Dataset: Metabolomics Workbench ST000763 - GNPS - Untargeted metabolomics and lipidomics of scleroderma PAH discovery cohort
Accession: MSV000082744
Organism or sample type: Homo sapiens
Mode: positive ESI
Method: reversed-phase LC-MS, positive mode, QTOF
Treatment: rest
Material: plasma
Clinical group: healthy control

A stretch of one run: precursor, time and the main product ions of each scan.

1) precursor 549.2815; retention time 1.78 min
   ProductMz    abundance
     59.0625            6
    119.0830            1
    184.0712            3
    435.1705            1
    437.1951           22
    489.2031            1
    490.2392            1
    531.3591            1
    532.2021            2
    532.2869            1
    549.2852          100

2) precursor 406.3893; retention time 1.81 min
   ProductMz    abundance
     88.1135          100
    255.1936            2
    263.1518            1
    281.0464            1
    305.2129            1
    319.1597            1
    323.1738            1
    323.2246            2
    323.2411            2
    346.0231            3
    371.2320            2
    371.2821            4
    389.1651            1
    389.2089            1
    406.3872           80

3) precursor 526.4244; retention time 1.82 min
   ProductMz    abundance
     88.1124            1
     89.0609            4
    133.0860            8
    177.1122            4
    183.2152            1
    198.0835            1
    221.1346            1
    236.1462            1
    239.1498            1
    283.1794            1
    315.2887            1
    327.2021           26
    341.1833            2
    341.2679            1
    507.7701            1
    509.1926            1
    509.4031           17
    524.7388            1
    526.4301          100

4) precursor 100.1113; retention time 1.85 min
   ProductMz    abundance
     53.0406            2
     53.0506            2
     55.0572          100
     58.0708            3
     59.0663            1
     83.0880           62
    100.1141           78

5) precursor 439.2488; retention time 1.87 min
   ProductMz    abundance
    107.0851            3
    119.0863            3
    129.0554            2
    133.0637            4
    133.1010            1
    135.0801            8
    149.0949            2
    157.0987            2
    159.1165            3
    161.1330            3
    199.1116            2
    207.1017            6
    263.1279            8
    305.1728            3
    319.1944          100
    320.1988            2
    337.2043            2
    379.2159           16
    379.2452            2
    421.2870            1
    422.3562            5
    439.2484           85

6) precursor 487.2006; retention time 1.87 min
   ProductMz    abundance
     88.1129            1
    157.0631            1
    219.0536           11
    275.1368            1
    353.1277            6
    353.1939            1
    416.3552            1
    428.2928            1
    434.3674            1
    443.3159            1
    470.2631            1
    470.3894            2
    487.1985          100

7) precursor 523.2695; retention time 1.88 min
   ProductMz    abundance
     59.0630           22
    104.1074           18
    105.1106            6
    125.0011            8
    184.0721           79
    185.0750           20
    359.1842            5
    446.2733            5
    467.1874            3
    487.4164            3
    505.3491           37
    505.4225            8
    523.2689          100

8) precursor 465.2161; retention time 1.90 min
   ProductMz    abundance
    119.0865            7
    167.0625            4
    197.0743            6
    213.0513            7
    220.1238           25
    223.1473           11
    223.1675            5
    235.1479          100
    237.1650           27
    259.0117           13
    281.1085           11
    299.1188            7
    313.1346           13
    331.1486           52
    409.1244            6
    412.3284            6
    429.3427            4
    430.3413            4
    448.2289           11
    448.3387            5
    448.3547            5
    465.2184           34

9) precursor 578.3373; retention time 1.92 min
   ProductMz    abundance
     88.1139           22
    119.0879            1
    147.0990            1
    219.1781            1
    228.9988            1
    235.1567            1
    298.2747            1
    309.1396            1
    337.0211            1
    355.1130            1
    393.0878            2
    435.1671            5
    449.1472            1
    491.2386            1
    510.3550            1
    520.3414            1
    529.3354            1
    533.2830            2
    547.2620            1
    560.4767            1
    561.2762            2
    578.3340          100

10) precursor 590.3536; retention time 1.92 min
   ProductMz    abundance
     59.0632            2
     88.1136           11
    100.1145            1
    119.0862            1
    165.0328            1
    183.0420            1
    184.0737            1
    229.0049            5
    379.1096            1
    435.1685           22
    451.2055            1
    455.2563            1
    459.3396            1
    473.2661            6
    491.2335            6
    510.4507            1
    531.2693            2
    532.3338           10
    572.4422            1
    573.4562            1
    590.3510          100

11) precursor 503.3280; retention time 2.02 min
   ProductMz    abundance
     83.0513            2
     88.1127            1
    119.0871            1
    133.0643            2
    171.1170            3
    175.0152            2
    227.0483            3
    231.0820            1
    257.0559            2
    283.1099            3
    313.1205           20
    339.1714            1
    369.1844            3
    391.1313            1
    447.1918           31
    503.3340          100

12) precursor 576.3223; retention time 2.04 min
   ProductMz    abundance
     88.1138           46
    119.0860           11
    133.0651            2
    235.1496            1
    263.1287            4
    307.1181            2
    397.2000            4
    411.1822            2
    433.1530            1
    531.2755           28
    574.4917            1
    576.3234          100

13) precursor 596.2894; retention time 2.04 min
   ProductMz    abundance
     88.0763            1
     88.1124           27
    175.1428            1
    184.0739            1
    185.0776            1
    392.3621            1
    392.3741            1
    445.3222            1
    476.2527            1
    509.3735            3
    511.2090            1
    536.2397            1
    536.2888            1
    560.4783            5
    561.4844            1
    578.4470            2
    578.4783            1
    578.4913            3
    579.1540            1
    579.4699            1
    596.2852          100

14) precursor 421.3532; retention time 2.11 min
   ProductMz    abundance
     88.1133            8
     89.0617           16
     89.1181            3
    133.0848           27
    151.0936            4
    164.9236            3
    177.1111            8
    239.1481          100
    279.2158            4
    313.9981            2
    319.1909            5
    320.1954            2
    321.1393            5
    326.0459            7
    338.1873            4
    361.1696            2
    361.2232           33
    379.2134            3
    403.2810            3
    403.3051            3
    403.3448            4
    404.1479            3

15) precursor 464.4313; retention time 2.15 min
   ProductMz    abundance
     57.0743            2
     88.1131           83
    171.1367           56
    173.0251            2
    292.2979           29
    301.2212            3
    303.1826            2
    310.3104           16
    310.3359            2
    343.0157            3
    390.2749            3
    401.3328            5
    401.3484            2
    404.1854            2
    411.3283            5
    429.3291            6
    446.2993           16
    446.3173            3
    447.3426           12
    447.3757            3
    462.8300            2
    464.4304          100

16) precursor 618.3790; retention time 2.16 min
   ProductMz    abundance
     88.1132           63
    119.0840            1
    531.2734            4
    558.4401            1
    616.4098            2
    618.3754          100

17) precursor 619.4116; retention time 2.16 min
   ProductMz    abundance
     88.1130          100
     89.1160           19
    119.0846            2
    531.2754            3
    532.2769            5
    617.4124            2

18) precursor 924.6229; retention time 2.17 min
   ProductMz    abundance
    133.0846            2
    195.1220           31
    377.3258           63
    394.3518          100
    531.2711            5
    548.2946            1
    553.2542            2
    554.2545            2
    864.5460            1
    864.5898            2
    924.6160           19

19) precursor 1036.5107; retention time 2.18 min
   ProductMz    abundance
    119.0857            3
    133.0625            1
    263.1287            2
    307.1158            2
    397.1995            5
    411.1792            3
    487.2440            1
    489.2139            2
    506.2434            1
    531.2726          100
    532.2764            2
    548.2980           41
   1036.5043           52

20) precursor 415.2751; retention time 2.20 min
   ProductMz    abundance
    119.0852            5
    295.1945          100
    313.2085            2
    355.2163           19
    355.2518            7

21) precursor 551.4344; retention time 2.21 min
   ProductMz    abundance
    119.0856           10
    120.0881            5
    121.0907            1
    133.0632            2
    134.0698            1
    236.1507            1
    237.1656            2
    238.1679            3
    265.1323            2
    294.2571            2
    295.1938          100
    309.1339            2
    313.2033            2
    399.2040            1
    413.1840            1
    414.1905            2
    491.2223            1
    493.3457            1
    533.2809            2
    533.4500            1
    534.2859           52
    551.4343           88

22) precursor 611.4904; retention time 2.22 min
   ProductMz    abundance
    184.0726            3
    279.2287            1
    280.2364            2
    295.1953           83
    313.2060            2
    355.2176            4
    404.3609            1
    506.3602            2
    524.3721           16
    551.4351          100
    553.2524            3
    558.4630            3
    576.4684            8
    594.4827            6

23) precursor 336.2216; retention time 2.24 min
   ProductMz    abundance
     89.0628            2
    109.0644            3
    127.0911            1
    149.0173            2
    150.0246            2
    151.1020            4
    253.1607            5
    253.1851            2
    257.2561            3
    295.1939          100
    313.2048            8
    319.1870            1
    319.2973            2

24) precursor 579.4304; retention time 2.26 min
   ProductMz    abundance
     59.0642            1
    119.0820            1
    120.0920            1
    184.0682            1
    237.1665            1
    301.1477            2
    301.2098           39
    421.7780            1
    519.2076            1
    519.2735            1
    519.3239            3
    524.3815            1
    534.2932            3
    543.3694            3
    543.4648            2
    546.3576            1
    561.2607            1
    561.3192            1
    561.4591            2
    561.4799            8
    561.5198            1
    579.4302          100

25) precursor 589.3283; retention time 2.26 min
   ProductMz    abundance
     59.0631           14
    311.2542            2
    531.2731            1
    546.3519            1
    587.4523            1
    589.3264          100

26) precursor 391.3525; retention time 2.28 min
   ProductMz    abundance
     57.0725            2
     59.0627            3
     71.0876            2
    113.1318            2
    121.0323            1
    149.0232          100
    167.0339           13
    235.1474            1
    261.1503            4
    279.1564            7
    331.1447            2
    391.3573            6

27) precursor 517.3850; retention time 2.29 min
   ProductMz    abundance
    134.0732            1
    219.1413            2
    223.0517            4
    237.1447           13
    239.1576            3
    263.1687            1
    264.2402            1
    271.2039            3
    279.1163            3
    297.1254            3
    301.2051            2
    303.2338            2
    321.2459            1
    328.2934            1
    335.1699            2
    349.0627            1
    350.1909            1
    353.1956            1
    405.1215           18
    459.2139            1
    461.1820           45
    517.3847          100

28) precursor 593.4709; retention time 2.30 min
   ProductMz    abundance
     59.0625            1
    119.0858            2
    161.1372            1
    279.2303            1
    355.2856            2
    389.3394            1
    390.3432            2
    449.3605            3
    479.3647            2
    522.4387            2
    534.2758            2
    534.2943            2
    540.4471            2
    557.4481            4
    557.4713            2
    558.4527           15
    558.4887            2
    575.4646           13
    576.3265            2
    576.3620            1
    576.4692            9
    593.4752          100

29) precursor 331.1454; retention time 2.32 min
   ProductMz    abundance
     91.0553           10
     92.0580            3
     98.9855           10
    149.0212           10
    150.0228            6
    174.9889            3
    205.0998           18
    208.1211            3
    219.1120            5
    220.1238           76
    223.1479            6
    225.0679           13
    235.1469           70
    236.1177           13
    237.1614            9
    251.1421           12
    253.0009            6
    281.1113            4
    282.2561            4
    313.1349            5
    314.1457           21
    331.1458          100

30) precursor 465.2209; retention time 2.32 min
   ProductMz    abundance
    119.0850            6
    131.0876            5
    147.0873            5
    167.0656            3
    195.1072            3
    205.1005            3
    208.1255            3
    220.1250           39
    222.1413            3
    223.1481           20
    225.0647            6
    225.0748            3
    234.1367            3
    235.1476           90
    237.1640           20
    281.1116            6
    299.1184            4
    313.1285            7
    313.1502            3
    331.1434          100
    448.3490            2
    465.2220           37

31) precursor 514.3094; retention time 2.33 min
   ProductMz    abundance
     55.0603            1
     83.0917            1
     88.1118            2
    100.1134           11
    119.0879            6
    133.9751            1
    135.0795            2
    149.0927            1
    236.1465            1
    415.2109           17
    433.3921            4
    443.4160            5
    451.4139            2
    454.1739            2
    461.3846            3
    479.4099            1
    497.4247           11
    514.3148          100

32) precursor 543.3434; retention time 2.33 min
   ProductMz    abundance
     59.0629            2
    104.1086            6
    133.0858            1
    162.9446            1
    184.0732            1
    240.0978            1
    316.9522            1
    328.1987            3
    329.2083            5
    330.2034            2
    341.3067            2
    447.2163            2
    459.2270            5
    472.4226            2
    483.1729            2
    504.7991            2
    506.2870            3
    506.3601           12
    513.8045            5
    526.4279            2
    541.6109            2
    543.3406          100

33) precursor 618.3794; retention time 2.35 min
   ProductMz    abundance
     88.1132           67
    336.1869            3
    338.2374            3
    339.2488            3
    340.2539            2
    531.2692            5
    616.4999            3
    618.3765          100

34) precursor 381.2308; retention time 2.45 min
   ProductMz    abundance
    321.2102          100
    322.2129            2
    339.2226            1
    340.1841            2
    381.2317           10

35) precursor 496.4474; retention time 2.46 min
   ProductMz    abundance
     89.0613           15
    133.0864           26
    177.1124           15
    195.1228            4
    221.1391            2
    239.1491            4
    265.1634            1
    283.1755          100
    479.3946           37
    494.8437            1

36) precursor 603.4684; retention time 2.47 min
   ProductMz    abundance
    320.1910            1
    321.2101           99
    339.2211            2
    603.4640          100

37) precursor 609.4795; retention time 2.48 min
   ProductMz    abundance
    184.0722            2
    277.2153            2
    279.2339            3
    280.2423            1
    295.2232            1
    321.2088            1
    327.2276          100
    420.3544            2
    445.3339            2
    489.3125            3
    505.2362            1
    522.3508            2
    527.2953            1
    549.3624            2
    551.3842            3
    574.4422            3
    574.4594            3
    579.2874            2
    591.4557            2
    592.3308            3
    592.4688            5
    609.4741           79

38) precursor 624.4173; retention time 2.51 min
   ProductMz    abundance
     59.0639           16
     88.1154            3
    163.0695            3
    184.0723            8
    279.2305            1
    561.4866            5
    564.1593            7
    564.1912            3
    564.3219            3
    571.4371            4
    571.4771            8
    589.5137            1
    624.4135          100

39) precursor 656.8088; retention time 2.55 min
   ProductMz    abundance
    337.0232            3
    339.0285            2
    393.0923            3
    394.0935            1
    395.0913            3
    471.1194            2
    525.1765            8
    526.1851            4
    527.1840            6
    528.1874            3
    581.2404           34
    582.2451           10
    583.2454           35
    584.2496           16
    637.3043          100
    638.3076           14
    639.3101           80
    640.3123           58
    648.2922            3
    648.7935            2
    654.3320           15
    656.8076           36

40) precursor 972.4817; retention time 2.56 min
   ProductMz    abundance
    525.1766            3
    581.2425           15
    582.2486            2
    637.3041          100
    638.3087           23
    654.3320           31
    655.3331            4
    972.4809           23

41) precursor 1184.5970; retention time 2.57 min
   ProductMz    abundance
    119.0859            3
    133.0646            1
    263.1281            1
    307.1172            2
    397.2002            6
    411.1785            3
    531.2731          100
    548.3016           14
    637.3057            5
    654.3313            2
   1184.5974           39

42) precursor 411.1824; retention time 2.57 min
   ProductMz    abundance
     55.0572            1
     59.0626            3
     88.1143            7
     89.0615            1
    105.0718            8
    127.0409            4
    133.0641           53
    135.0826            1
    196.1235            9
    197.1325            9
    198.1287            5
    198.1521            4
    215.1169            2
    277.1001            4
    310.1727            1
    310.2174            1
    353.3198            5
    358.2930            2
    394.3487            7
    411.1835          100

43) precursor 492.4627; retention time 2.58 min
   ProductMz    abundance
     60.0877            1
    102.1282           97
    251.0459           22
    251.1948            3
    269.1497            7
    297.2757            6
    307.1105           52
    363.1720           93
    369.0080            7
    383.0224            5
    397.0847            5
    411.0922            5
    419.2319           52
    420.2231            3
    439.3582            3
    457.3695            3
    475.2947          100
    475.3534            5
    492.4581           86

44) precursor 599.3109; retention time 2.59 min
   ProductMz    abundance
     69.0481           11
    119.0860           27
    133.0631            5
    163.1107            4
    179.1060            6
    219.1732           27
    235.1684            2
    263.1310           10
    397.2024           11
    411.1741            8
    457.1503            5
    470.2144            3
    526.2836            3
    531.2734          100
    539.2821            5
    539.3371            5
    581.4473            7
    581.4961            5
    582.2336            6
    582.4332            3
    597.5455            2
    599.3113           94

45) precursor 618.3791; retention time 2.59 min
   ProductMz    abundance
     88.0758            1
     88.1134           40
    119.0862            1
    397.2021            1
    531.2734            7
    616.4026            1
    618.3770          100

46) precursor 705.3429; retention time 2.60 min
   ProductMz    abundance
     69.0466           13
    163.1164            1
    175.1234            1
    184.0696            1
    219.1735            1
    413.3065            1
    643.3373            1
    644.3164            3
    645.3155           16
    659.2733            1
    659.3026            1
    663.3046            1
    664.2880            1
    705.3406          100

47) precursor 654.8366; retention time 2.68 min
   ProductMz    abundance
    337.0235            2
    393.0845            2
    394.0894            1
    469.1157            1
    525.1782            6
    526.1833            7
    581.2407           22
    582.2454           32
    637.3043           42
    638.3076          100

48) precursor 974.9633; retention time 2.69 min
   ProductMz    abundance
    531.2803           52
    553.2521           17
    637.2845           16
    637.3052           37
    654.3356           19
    659.2869          100
    852.0583           16
    912.5773           11
    913.3723           39
    914.6570            6
    915.2697           11
    943.8376           11
    957.3230           40
    974.9611           56

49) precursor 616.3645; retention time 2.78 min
   ProductMz    abundance
     86.0985           11
     88.1118            4
    263.2375            5
    264.2412            9
    265.2442            4
    281.2452           15
    282.2505           24
    283.2522           17
    299.2564            9
    300.2624           12
    301.2662            6
    317.2709           14
    318.2694           28
    319.2749           18
    335.2184            4
    498.1450            6
    556.2518            5
    556.3787            3
    557.1642           54
    581.5012           17
    599.5162           22
    616.3601          100

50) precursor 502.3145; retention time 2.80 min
   ProductMz    abundance
     88.0770            1
     88.1135           44
    119.0855            2
    131.1051            1
    133.0914            1
    196.9612            1
    319.9057            3
    329.2462            2
    359.2134            1
    440.2130            1
    442.2339            3
    467.3795            1
    485.2120            2
    485.3939            2
    502.3172          100

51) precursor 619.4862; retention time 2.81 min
   ProductMz    abundance
     88.1133           15
     89.1156            3
    339.2502            9
    532.2786            1
    619.4895          100

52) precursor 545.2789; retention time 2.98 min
   ProductMz    abundance
    144.9423            2
    165.0307            4
    183.0412           14
    229.0017           31
    361.1018            1
    379.1062           11
    435.1684          100
    545.2789           48

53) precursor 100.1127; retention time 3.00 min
   ProductMz    abundance
     53.0414            3
     55.0575          100
     58.0689            3
     59.0750            1
     83.0871           84
    100.1138           91

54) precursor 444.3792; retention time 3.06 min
   ProductMz    abundance
     59.0623           12
     83.0885            4
     88.1122            6
    100.1133           24
    145.1048            2
    185.1213            8
    209.1167            2
    309.2177            7
    310.2188           14
    315.1805            8
    323.2259           25
    324.2292          100
    377.3440            5
    381.3741           17
    384.2503           19
    384.2714            7
    390.3781            5
    399.2401            3
    409.3723            8
    427.3047           23
    427.3481            3
    427.3815            8

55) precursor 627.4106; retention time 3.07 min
   ProductMz    abundance
     59.0625            3
     88.1147            2
     97.0789            2
    203.1465            2
    219.1745          100
    433.3630            2
    434.3727            4
    505.1717            3
    507.2823            1
    567.2109            1
    567.3391            1
    591.4058            2
    610.3911            6
    610.4267            1
    610.4717            3

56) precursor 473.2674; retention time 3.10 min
   ProductMz    abundance
     59.0625           13
     88.1092            2
    204.1448            2
    219.1734            7
    219.1898            2
    220.1782           11
    301.1376            4
    309.2073            6
    310.2076            1
    378.9173            3
    413.2665           60
    413.2967            5
    420.3895            8
    432.1895            4
    438.4087            4
    455.3656            6
    456.2078            4
    473.2645          100

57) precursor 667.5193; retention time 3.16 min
   ProductMz    abundance
    309.2100           20
    323.2260           25
    341.2404            1
    370.3520            1
    383.2461            4
    607.4944           26
    665.3853            1
    667.5177          100

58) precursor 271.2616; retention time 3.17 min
   ProductMz    abundance
     55.0569            4
     57.0746            1
     57.0842            1
     59.0621            2
     69.0721            4
    117.0681            2
    117.0972            2
    121.0785            4
    127.0842            3
    139.1090            2
    141.0660            3
    149.1358            1
    170.0750            2
    187.1485            6
    187.1668            1
    214.1553            9
    227.1413            5
    229.1587            3
    253.1817            1
    271.2641          100

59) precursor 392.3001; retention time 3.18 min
   ProductMz    abundance
     57.0734            3
     71.0867            4
     72.0919            1
    113.1327            3
    121.0291            2
    149.0232          100
    150.0261           49
    167.0346           11
    168.0375            6
    261.1494            2
    262.1504            3
    279.1597            5
    280.1631            8
    309.1871            2
    333.3031            1
    351.3081           68

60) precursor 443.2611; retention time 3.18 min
   ProductMz    abundance
    309.2093           23
    323.2268           97
    324.2321            1
    341.2350            2
    383.2487           18
    443.2568          100
